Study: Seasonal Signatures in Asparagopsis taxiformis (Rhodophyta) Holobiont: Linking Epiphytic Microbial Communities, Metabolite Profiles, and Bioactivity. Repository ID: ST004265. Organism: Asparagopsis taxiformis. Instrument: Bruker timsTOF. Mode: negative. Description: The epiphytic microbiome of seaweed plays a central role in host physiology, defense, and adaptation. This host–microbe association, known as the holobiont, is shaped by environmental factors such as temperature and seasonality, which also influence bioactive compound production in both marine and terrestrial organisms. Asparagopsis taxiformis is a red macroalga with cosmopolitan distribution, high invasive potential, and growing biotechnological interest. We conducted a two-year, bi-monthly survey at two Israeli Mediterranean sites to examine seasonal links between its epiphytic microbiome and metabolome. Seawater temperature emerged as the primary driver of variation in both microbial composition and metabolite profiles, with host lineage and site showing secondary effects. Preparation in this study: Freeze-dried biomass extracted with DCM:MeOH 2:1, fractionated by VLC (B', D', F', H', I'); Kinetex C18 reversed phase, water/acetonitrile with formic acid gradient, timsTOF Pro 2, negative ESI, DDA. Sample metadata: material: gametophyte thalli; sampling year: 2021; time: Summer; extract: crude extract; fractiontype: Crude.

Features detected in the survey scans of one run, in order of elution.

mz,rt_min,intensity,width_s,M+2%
321.210,7.81,5.5e3,5,-
487.306,7.81,3.2e3,9,-
599.343,7.81,2.8e3,12,-
563.399,7.81,1.9e3,10,-
755.325,7.81,1.9e3,5,-
564.330,7.81,1.8e3,8,-
738.923,7.81,1.7e3,7,-
425.155,7.84,5.6e3,9,-
566.345,7.84,4.9e3,8,-
548.380,7.84,3.9e3,7,-
333.243,7.84,2.9e3,13,-
582.340,7.84,1.8e3,9,-
435.251,7.84,1.6e3,11,-
299.259,7.86,8.4e3,8,-
644.989,7.86,3.9e3,11,-
736.925,7.86,3.9e3,11,-
363.185,7.86,3.8e3,6,-
506.323,7.86,2.6e3,7,-
650.232,7.86,1.7e3,5,-
309.243,7.88,4.9e3,12,-
690.938,7.88,2.9e3,19,-
646.986,7.88,2.8e3,10,-
542.346,7.88,2.5e3,6,-
688.940,7.88,2.2e3,16,-
372.819,7.88,1.6e3,42,-
712.189,7.88,1.4e3,7,-
526.351,7.91,6.5e3,8,-
453.187,7.91,3.0e3,8,-
395.258,7.91,2.8e3,6,-
662.233,7.93,6.7e3,8,-
439.306,7.93,4.8e3,7,-
566.309,7.93,4.0e3,8,-
688.166,7.93,3.5e3,13,-
257.212,7.93,2.0e3,44,-
517.285,7.93,1.5e3,8,-
617.353,7.96,2.8e3,7,-
639.393,7.99,6.2e3,7,-
309.205,7.99,4.9e3,7,-
640.167,7.99,4.4e3,10,-
383.174,7.99,3.3e3,20,-
489.299,7.99,2.4e3,11,-
309.826,7.99,1.8e3,17,-
238.753,7.99,1.3e3,8,-
573.247,8.02,9.1e3,7,-
571.248,8.02,8.9e3,7,-
513.305,8.02,6.9e3,13,-
529.297,8.02,6.2e3,8,-
253.093,8.02,5.4e3,10,-
619.235,8.02,4.5e3,8,-
355.776,8.02,3.8e3,5,-
704.139,8.02,3.6e3,7,-
460.327,8.02,2.7e3,9,-
532.385,8.02,2.4e3,13,-
495.323,8.02,2.2e3,12,-
141.017,8.02,2.2e3,127,-
536.795,8.05,6.6e3,5,-
568.361,8.05,6.2e3,13,-
534.799,8.05,5.7e3,5,-
423.057,8.05,5.3e3,10,-
572.771,8.05,4.6e3,5,-
566.382,8.05,4.6e3,6,-
345.067,8.05,3.4e3,5,-
323.259,8.05,2.5e3,10,-
160.843,8.05,1.7e3,23,-
489.189,8.05,1.2e3,11,-
623.319,8.08,9.3e3,7,-
331.205,8.08,9.0e3,18,34
442.214,8.08,5.3e3,5,-
317.224,8.08,4.6e3,5,-
779.335,8.08,4.0e3,5,-
347.061,8.08,2.1e3,7,-
485.771,8.08,2.0e3,9,-
606.378,8.08,1.6e3,10,-
250.144,8.10,6.2e3,5,-
690.182,8.10,4.7e3,9,-
411.140,8.10,3.1e3,6,-
564.332,8.10,1.6e3,5,-
419.257,8.12,6.3e3,5,-
619.055,8.12,4.1e3,5,-
621.053,8.12,3.0e3,6,-
787.289,8.12,2.4e3,5,-
637.335,8.14,9.8e3,7,36
265.218,8.14,2.8e3,12,-
443.301,8.14,2.0e3,6,-
781.441,8.16,2.7e3,5,-
745.464,8.16,2.4e3,6,-
615.520,8.16,2.1e3,6,-
761.216,8.16,1.7e3,7,-
477.298,8.16,1.6e3,6,-
577.359,8.18,9.8e3,12,-
517.338,8.18,8.7e3,11,-
431.688,8.18,3.3e3,6,-
367.215,8.18,2.8e3,6,-
672.415,8.18,1.8e3,6,-
553.314,8.18,1.6e3,9,-
519.332,8.18,1.5e3,14,-
527.341,8.20,2.3e3,10,-
664.250,8.20,1.7e3,8,-
626.495,8.20,1.6e3,7,-
317.071,8.22,7.1e3,4,-
